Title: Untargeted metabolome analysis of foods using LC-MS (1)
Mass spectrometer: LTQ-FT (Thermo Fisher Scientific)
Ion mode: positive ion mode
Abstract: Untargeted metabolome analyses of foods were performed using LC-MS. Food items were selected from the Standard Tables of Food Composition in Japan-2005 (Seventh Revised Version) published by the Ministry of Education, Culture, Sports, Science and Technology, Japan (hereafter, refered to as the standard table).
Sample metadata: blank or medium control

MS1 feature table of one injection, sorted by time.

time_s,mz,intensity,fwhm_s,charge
2675,394.621,3.4e3,33,-
2679,690.604,5.0e3,19,-
2682,552.458,2.9e3,16,-
2686,690.587,6.8e3,16,-
2686,613.857,6.4e3,16,-
2687,249.206,4.2e3,155,-
2687,424.983,3.6e3,41,-
2687,394.628,3.5e3,21,-
2693,552.465,4.0e3,21,-
2696,613.870,5.5e3,14,-
2696,552.484,3.7e3,14,-
2696,740.463,3.3e3,12,-
2700,613.849,5.5e3,16,-
2701,613.840,6.5e3,19,-
2701,789.205,4.8e3,10,-
2701,552.452,4.0e3,9,-
2701,424.971,3.2e3,31,-
2701,394.612,2.9e3,5,-
2706,552.474,4.1e3,39,-
2708,613.877,6.5e3,5,-
2708,552.490,4.9e3,7,-
2708,424.994,4.0e3,9,-
2712,325.210,3.2e3,30,-
2716,394.631,3.7e3,35,-
2719,690.569,6.4e3,9,-
2719,424.969,3.9e3,11,-
2721,613.851,6.3e3,9,-
2721,760.816,4.0e3,32,-
2725,760.622,5.7e3,36,-
2725,552.479,4.4e3,30,-
2726,760.823,5.3e3,43,-
2726,394.617,3.9e3,14,-
2726,1069.548,2.9e3,15,-
2734,950.525,3.4e3,16,-
2735,760.421,5.9e3,33,-
2737,613.861,6.5e3,27,-
2737,424.985,3.7e3,29,-
2740,1129.399,3.1e3,65,-
2742,926.981,6.7e3,15,3
2742,613.841,5.7e3,13,-
